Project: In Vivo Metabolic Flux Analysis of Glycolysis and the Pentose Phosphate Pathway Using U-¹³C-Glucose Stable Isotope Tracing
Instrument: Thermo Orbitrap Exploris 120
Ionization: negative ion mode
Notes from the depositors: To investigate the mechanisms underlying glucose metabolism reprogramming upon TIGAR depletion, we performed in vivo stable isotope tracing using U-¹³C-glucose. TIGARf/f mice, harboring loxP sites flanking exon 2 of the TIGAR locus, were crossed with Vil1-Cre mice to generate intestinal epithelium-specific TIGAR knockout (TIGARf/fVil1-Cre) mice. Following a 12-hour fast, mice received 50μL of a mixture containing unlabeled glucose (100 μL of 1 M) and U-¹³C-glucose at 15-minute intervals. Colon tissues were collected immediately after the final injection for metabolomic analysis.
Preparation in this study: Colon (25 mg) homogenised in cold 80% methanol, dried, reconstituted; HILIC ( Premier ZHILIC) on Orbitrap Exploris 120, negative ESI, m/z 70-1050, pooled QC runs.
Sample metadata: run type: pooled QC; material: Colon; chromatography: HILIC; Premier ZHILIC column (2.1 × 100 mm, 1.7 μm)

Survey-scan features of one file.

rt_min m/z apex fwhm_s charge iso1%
2.60 89.0244 2.3e7 1 1 4
2.61 218.1034 7.4e6 3 1 10
2.62 89.0243 1.5e8 1 1 0
2.62 103.0401 3.8e6 3 1 5
2.62 188.0453 2.6e6 1 1 22
2.63 89.0244 2.2e8 2 1 0
2.63 90.0277 8.4e6 2 1 3
2.63 187.0419 4.4e7 3 - -
2.63 186.0456 1.2e7 3 1 8
2.63 221.0123 6.9e6 2 1 8
2.63 291.0572 3.2e6 3 1 7
2.63 201.0380 2.2e6 2 1 8
2.64 89.0244 2.0e8 1 1 0
2.64 90.0278 7.0e6 1 - -
2.65 89.0244 1.9e8 2 1 0
2.66 254.9816 8.9e6 3 1 7
2.67 89.0244 7.4e7 1 1 2
2.70 201.0255 5.4e6 9 - -
2.79 89.0244 8.0e6 1 - -
2.81 89.0244 7.0e6 1 - -
2.84 116.0717 6.0e6 1 1 6
2.85 139.9846 2.1e6 3 1 3
2.86 116.0717 8.5e6 2 1 6
2.94 206.0459 2.3e6 2 1 11
2.97 189.0405 8.8e6 3 1 8
2.97 129.0194 2.5e6 4 1 5
3.02 114.0561 6.2e6 1 1 5
3.03 114.0561 6.4e6 2 - -
3.09 180.0666 5.7e6 3 1 9
3.13 89.0244 3.0e6 1 - -
3.21 134.8948 9.5e6 1 - -
3.22 162.8424 8.9e6 1 - -
3.22 209.9490 3.8e6 1 1 12
3.22 135.8948 2.2e6 1 - -
3.23 134.8947 2.0e7 5 - -
3.23 128.0354 7.4e6 2 1 5
3.23 136.8917 6.5e6 5 - -
3.23 182.9301 4.8e6 2 1 13
3.23 215.0328 3.2e6 3 - -
3.23 226.9964 3.1e6 3 1 5
3.23 89.0244 2.9e6 6 - -
3.24 164.8393 2.3e7 2 1 1
3.24 163.8403 2.2e7 3 1 1
3.24 167.8344 7.3e6 2 - -
3.24 92.9280 4.1e6 5 - -
3.24 155.9111 3.6e6 2 1 13
3.24 94.9251 2.7e6 8 - -
3.24 130.8893 2.4e6 1 - -
3.24 217.0830 4.9e6 3 1 9
3.24 194.9058 3.7e6 2 - -
3.24 128.8922 2.6e6 3 - -
3.25 89.0244 3.0e6 1 - -
3.25 130.8893 2.7e6 8 - -
3.27 322.1144 2.8e6 3 1 13
3.29 337.0443 3.5e6 3 1 13
3.29 167.8344 3.0e6 1 - -
3.30 89.0244 3.8e6 3 - -
3.30 80.9652 2.6e6 2 - -
3.31 134.8948 1.1e7 2 - -
3.33 89.0244 4.0e6 3 1 5
3.35 167.8344 3.8e6 3 - -
3.36 276.9316 2.7e6 8 - -
3.36 92.9280 4.3e6 4 - -
3.37 167.8344 5.7e6 1 - -
3.37 94.9251 3.1e6 1 - -
3.37 128.8922 2.5e6 6 1 12
3.37 134.8947 2.0e7 3 1 0
3.37 89.0244 4.0e6 3 - -
3.38 239.0772 2.5e6 6 1 9
3.38 165.8373 2.1e7 4 - -
3.38 163.8403 1.9e7 4 - -
3.38 162.8425 1.9e7 1 1 1
3.38 167.8344 7.2e6 1 1 9
3.38 92.9280 4.8e6 1 - -
3.38 275.0540 4.5e6 6 1 10
3.38 194.9058 4.2e6 2 - -
3.38 168.8320 3.1e6 2 - -
3.38 155.9111 2.4e6 2 1 13
3.39 226.9964 2.8e6 3 1 6
3.39 135.8948 2.4e6 5 1 6
3.40 134.8947 1.5e7 2 - -
3.42 89.0244 3.0e6 1 - -
3.45 89.0244 3.9e6 4 - -
3.45 141.0169 2.3e6 2 - -
3.46 156.9908 3.5e7 1 - -
3.49 157.9942 4.1e6 2 1 20
3.49 89.0244 2.4e6 9 - -
3.49 156.9908 9.6e7 4 1 0
3.49 352.9448 5.3e7 4 1 9
3.49 450.9218 3.5e7 4 1 12
3.49 254.9679 2.1e7 4 1 7
3.49 646.8758 2.1e7 4 - -
3.49 548.8989 1.9e7 4 1 13
3.49 744.8529 1.2e7 4 1 18
3.49 648.8737 8.6e6 4 1 16
3.49 842.8297 6.8e6 4 1 20
3.49 940.8065 3.4e6 3 1 22
3.50 157.9942 4.2e6 3 1 20
3.51 647.8792 3.3e6 4 - -
3.54 141.0169 2.4e6 3 - -
3.58 141.0169 2.8e6 2 1 6
3.75 179.0561 1.7e7 4 1 7
3.77 167.0211 2.5e6 1 - -
3.80 167.0210 1.7e7 1 - -
3.80 124.0074 1.8e7 1 - -
3.80 179.0561 1.2e7 2 - -
3.81 286.9779 3.4e6 2 1 4
3.81 271.0040 2.4e6 2 1 4
3.82 167.0210 4.5e7 1 1 6
3.82 124.0074 1.1e8 1 1 2
3.82 292.0358 3.9e6 2 1 7
3.82 266.9463 3.1e6 2 1 3
3.84 79.9573 6.5e6 1 - -
3.84 270.0653 2.6e6 3 1 10
3.85 124.0074 3.1e8 2 1 2
3.85 749.0806 2.6e6 3 1 16
3.85 499.0514 6.1e6 3 1 11
3.85 374.0366 3.6e6 3 1 8
3.85 125.0068 2.6e6 3 - -
3.86 249.0220 1.2e7 3 1 5
3.86 79.9573 9.9e6 3 - -
3.86 88.0404 3.1e7 1 - -
3.86 124.0074 3.3e8 2 1 0
3.86 145.0143 4.2e6 3 1 7
3.87 88.0404 3.5e7 1 1 4
3.88 179.0561 1.6e7 4 - -
3.89 271.0040 4.4e7 1 1 4
3.89 141.0169 8.4e6 1 - -
3.89 208.9850 3.8e6 1 - -
3.89 88.0404 4.1e7 1 - -
3.89 277.0588 1.5e7 1 1 6
3.89 235.0370 1.4e7 1 - -
3.89 130.0622 7.7e6 1 1 4
3.89 241.0918 7.7e6 1 - -
3.89 206.0104 5.5e6 1 - -
3.89 283.1136 4.5e6 1 - -
3.90 334.0497 7.4e6 1 1 10
3.90 212.0653 5.4e6 1 1 6
3.90 252.0465 3.6e6 1 - -
3.90 142.0202 3.5e6 1 - -
3.90 170.0435 1.3e7 1 1 6
3.90 416.0527 8.8e6 1 1 9
3.90 580.0588 6.9e6 1 - -
3.90 498.0557 6.5e6 1 1 19
3.90 662.0619 6.2e6 2 - -
3.90 744.0650 5.1e6 1 - -
3.90 452.0197 3.7e6 2 - -
3.90 370.0165 3.6e6 2 - -
3.90 616.0257 3.4e6 2 1 17
3.90 540.0777 2.9e6 1 1 17
3.90 534.0228 2.9e6 2 1 16
3.90 458.0744 2.6e6 2 - -
3.90 698.0288 2.4e6 2 1 22
3.90 704.0836 2.4e6 2 1 22
3.90 622.0805 2.3e6 1 1 20
3.90 780.0319 2.2e6 2 - -
3.91 79.4492 4.6e6 1 - -
3.91 307.0271 3.0e6 5 1 13
3.92 141.0169 3.1e8 5 1 5
3.92 879.0444 2.2e7 4 1 26
3.92 70.3376 6.5e6 1 - -
3.93 387.0260 1.9e8 5 1 12
3.93 551.0323 1.8e8 4 1 16
3.93 469.0291 1.6e8 4 1 14
3.93 633.0352 1.3e8 4 1 18
3.93 715.0383 1.0e8 4 1 20
3.93 797.0414 4.0e7 4 1 23
3.93 79.4492 5.2e6 3 - -
3.93 200.0540 4.6e6 1 - -
3.93 961.0472 1.5e7 4 1 25
3.93 203.0866 4.9e6 5 - -
3.93 1043.0500 4.3e6 4 1 30
3.93 1002.0485 3.3e6 3 - -
3.94 305.0231 1.9e8 5 1 9
3.94 223.0200 9.4e7 5 1 7
3.94 202.0788 8.0e6 5 1 15
3.94 70.3376 5.8e6 3 - -
3.94 143.0212 2.8e6 5 - -
3.94 118.0510 1.2e7 3 1 5
3.95 528.0663 3.4e6 6 1 23
3.95 364.0602 2.7e6 5 1 18
3.96 200.0540 8.8e6 4 1 8
3.96 692.0724 2.7e6 5 - -
3.96 610.0692 3.0e6 5 1 26
3.96 649.0092 2.4e6 7 1 22
3.96 774.0754 2.3e6 4 1 23
3.97 142.0203 9.0e6 2 - -
3.97 446.0632 3.8e6 5 1 16
3.97 985.0082 2.2e6 6 - -
3.97 259.0911 2.8e6 4 - -
3.97 903.0057 2.5e6 6 1 27
3.97 738.9995 2.3e6 7 1 18
3.98 821.0026 2.2e6 7 1 23
3.99 141.0169 1.4e8 2 - -
4.01 118.0511 4.9e6 3 - -
4.03 181.0289 3.1e6 2 1 5
4.03 124.0074 2.1e6 5 - -
4.04 108.0125 6.2e6 1 1 3
4.04 141.0169 4.0e7 4 - -
4.04 190.0155 2.4e6 2 - -
4.05 108.0125 7.2e6 1 1 2
4.07 135.0299 3.3e6 3 - -
4.09 141.0169 1.3e7 2 - -
4.10 135.0299 3.9e6 2 - -
4.12 135.0299 4.3e6 2 1 5
4.14 116.9286 2.2e6 2 - -
4.20 141.0169 5.4e6 2 - -
4.20 135.0299 5.3e6 2 1 6
4.22 321.0827 2.3e7 2 1 13
4.28 115.0037 8.4e6 1 1 12
4.28 179.0561 5.3e6 5 1 7
4.28 71.0139 2.2e6 2 - -
4.28 74.0247 6.5e6 2 1 3
4.28 142.9986 2.8e6 3 1 6
4.29 74.0248 7.0e6 2 1 2
4.30 175.0247 2.0e8 1 1 7
4.30 145.0619 9.3e6 2 - -
4.30 74.0247 7.0e6 2 - -
4.30 87.0087 6.9e6 2 - -
4.30 113.0244 2.3e6 2 - -
4.31 115.0037 7.5e7 2 - -
4.31 71.0139 9.2e6 2 1 3
4.31 127.0513 2.7e6 2 - -
4.32 175.0247 3.5e8 3 1 7
4.32 145.0619 1.5e7 3 1 6
4.32 71.0139 1.2e7 2 - -
4.32 87.0087 1.1e7 3 1 4
4.32 127.0513 3.6e6 2 1 9
4.33 245.0431 1.9e7 2 1 8
4.33 113.0245 2.6e6 2 1 5
4.33 115.0037 7.0e7 2 1 4
4.33 373.0387 8.6e6 3 1 13
4.33 359.0427 3.4e6 3 1 14
4.33 571.0528 3.3e6 2 1 21
4.33 202.0788 2.8e6 4 1 15
4.34 113.0245 2.2e6 1 - -
4.35 115.0038 4.0e7 1 - -
4.35 177.0292 3.1e6 1 - -
4.38 313.1130 2.8e6 4 - -
4.39 471.1831 4.3e6 2 1 20
4.39 145.0619 1.3e7 3 - -
4.39 127.0513 2.4e6 3 - -
4.40 325.1140 5.1e6 2 1 14
4.41 195.0510 6.2e6 5 1 8
4.41 135.0299 4.3e6 5 1 5
4.42 242.0799 1.3e8 3 1 8
4.42 179.0561 4.2e6 4 1 8
4.42 316.1167 4.6e7 3 1 11
4.42 573.2194 8.1e6 3 1 20
4.43 830.3223 5.8e6 3 1 32
4.44 131.0462 7.5e6 1 1 5
4.45 113.0357 3.6e6 3 1 5
4.45 104.0353 8.9e6 1 1 2
4.46 285.0816 2.2e6 2 1 9
4.46 104.0353 1.0e7 1 - -
4.46 361.1381 2.5e6 2 1 12
4.47 258.0707 5.0e6 3 1 8
4.47 104.0353 1.2e7 3 - -
4.47 231.0598 4.7e6 3 1 7
4.47 74.0247 4.4e6 2 1 3
4.52 87.0087 2.6e6 2 - -
4.55 239.0772 2.2e7 1 - -
4.55 217.0298 3.8e6 1 - -
4.55 131.0462 3.7e6 2 - -
4.55 101.0244 3.4e6 1 - -
4.55 135.0299 2.8e6 2 - -
4.56 87.0087 2.0e7 1 1 4
4.56 165.0405 5.1e6 3 - -
4.56 74.0248 4.2e6 1 - -
4.56 104.0353 1.2e7 3 1 5
4.56 85.0295 3.2e6 1 1 6
4.56 145.0619 3.2e6 2 1 6
4.56 170.0460 2.8e6 2 1 6
4.56 111.0088 2.4e6 1 1 7
4.56 89.0244 2.4e6 1 1 5
4.56 179.0561 2.4e8 2 1 0
4.56 308.0987 4.7e7 2 1 13
4.56 239.0772 2.8e7 2 1 8
4.56 161.0456 2.7e7 2 1 6
4.56 87.0087 2.5e7 2 1 3
4.56 180.0595 1.7e7 2 1 2
4.56 147.0299 1.2e7 4 1 7
4.56 215.0328 1.1e7 3 1 6
4.56 290.0882 4.0e6 2 1 12
4.56 101.0244 3.7e6 1 1 5
4.56 99.0088 3.6e6 3 1 5
4.56 117.0194 2.6e6 3 1 6
4.56 71.0138 2.5e6 4 1 5
4.56 177.0405 2.3e6 2 1 11
4.56 124.0074 2.2e6 3 - -
4.57 274.1773 1.1e7 2 1 14
4.57 165.0405 4.7e6 2 - -
4.57 170.0459 3.0e6 2 1 6
4.57 202.0788 2.5e6 3 1 15
4.57 135.0299 2.4e6 2 - -
4.57 83.0138 2.1e6 3 1 6
4.57 129.0194 9.7e6 4 1 6
4.57 191.0197 3.7e6 5 - -
4.57 131.0462 3.2e6 2 - -
4.57 89.0244 2.4e6 2 - -
4.58 214.0486 8.4e6 2 1 5
4.58 141.0170 2.3e6 7 - -
4.58 101.0244 2.9e6 2 - -
4.59 87.0087 1.0e7 2 - -
4.61 99.0088 2.1e6 5 - -
4.69 147.0299 3.6e6 3 1 6
4.69 129.0194 3.4e6 2 1 6
4.69 179.0561 5.0e6 2 - -
4.69 239.0772 2.4e6 2 1 9
4.70 87.0088 2.5e6 3 - -
4.78 116.9286 2.3e6 5 - -
4.79 572.0800 1.4e7 2 1 18
4.79 594.0620 3.0e6 3 1 17
4.79 116.9286 2.5e6 1 - -
4.79 194.9058 2.4e6 8 - -
4.86 195.0510 3.5e6 10 1 7
4.86 185.0567 2.6e6 1 1 9
4.86 140.0118 2.5e6 1 - -
4.87 214.0486 1.0e8 3 1 6
4.87 313.9739 7.4e6 3 - -
4.87 185.0568 2.7e6 2 1 9
4.88 140.0118 2.7e6 2 - -
4.88 467.0603 2.5e6 3 1 14
4.88 429.1044 2.3e6 2 1 13
4.88 451.0864 7.7e6 3 1 11
4.88 306.0766 2.8e6 4 1 15
4.91 288.1201 4.4e6 3 1 13
4.93 116.9287 2.3e6 2 - -
4.93 324.0937 2.2e6 3 1 12
4.96 116.9286 2.6e6 3 - -
5.00 116.9286 2.7e6 4 - -
5.02 194.9059 2.9e6 8 - -
5.03 328.0585 3.6e6 4 1 11
5.04 325.9908 3.7e6 5 1 6
5.04 635.1422 5.6e6 2 1 21
5.05 406.0017 5.9e6 5 1 13
5.05 664.1175 8.9e6 3 1 26
5.06 306.0765 2.2e8 3 1 11
5.06 272.0888 1.3e7 3 1 11
5.06 288.0660 5.9e6 3 1 12
5.06 254.0783 3.4e6 3 1 12
5.06 307.0744 2.4e6 3 - -
5.06 267.0722 3.3e6 4 - -
5.08 346.0557 5.7e7 3 1 12
5.08 653.1395 3.3e7 3 1 23
5.08 675.1215 2.3e6 4 1 25
5.09 693.1187 1.1e7 2 1 24
5.09 445.9810 6.7e6 3 1 15
5.09 318.0766 3.4e6 3 1 12
5.12 403.5555 3.2e6 3 2 25
5.12 808.1185 2.4e6 3 1 26
5.13 196.8948 1.0e7 1 - -
5.13 78.9590 9.9e6 1 - -
5.13 110.9853 7.2e6 1 - -
5.15 540.0538 2.9e7 3 1 16
5.15 662.1018 1.3e7 3 1 23
5.15 774.0943 1.1e7 2 1 26
5.15 282.9446 3.5e6 3 - -
5.16 78.9590 2.4e7 2 - -
5.16 196.8949 1.2e7 2 - -
5.16 210.9105 4.7e6 3 - -
5.16 178.8843 3.4e6 2 - -
5.16 146.0459 6.0e7 1 1 1
5.16 264.9340 5.5e6 3 - -
5.16 191.0197 5.4e6 9 - -
5.17 102.0561 2.6e7 1 1 5
5.17 78.9590 1.2e7 2 - -
5.17 315.0810 2.2e6 2 1 17
5.18 146.0459 1.8e8 2 1 0
5.18 128.0354 4.4e7 2 1 6
5.18 102.0560 3.0e7 1 1 4
5.18 147.0492 9.9e6 2 1 3
5.18 183.9707 4.0e6 2 - -
5.18 580.1219 4.0e6 2 1 22
5.19 936.1471 2.4e6 2 1 42
5.19 273.0380 6.1e8 3 1 8
5.19 203.0866 2.9e6 3 - -
5.20 191.0197 7.2e6 8 - -
5.20 202.0788 5.7e6 3 1 15
5.20 547.0834 6.0e7 2 1 16
5.20 111.0088 2.9e6 4 - -
5.20 585.0392 2.2e6 3 1 20
5.20 314.0188 2.2e6 5 - -
5.21 569.0653 5.5e6 2 1 17
5.21 843.1107 2.9e6 2 1 31
5.21 372.9633 4.6e7 3 1 9
5.21 370.9688 2.3e6 3 1 8
5.22 132.0303 4.1e7 2 1 5
5.22 428.0575 2.6e6 2 1 20
5.23 88.0404 1.1e7 3 1 3
5.23 146.0459 5.6e6 2 - -
5.23 111.0088 2.7e6 2 - -
5.23 100.9336 2.1e6 1 - -
5.23 132.0303 4.2e7 2 1 5
5.23 115.0037 4.4e6 5 - -
5.23 261.0728 2.5e6 2 1 9
5.24 287.0497 3.9e6 3 1 10
5.25 88.0404 8.0e6 2 - -
5.27 194.9058 3.8e6 6 - -
5.28 116.9286 2.2e6 2 - -
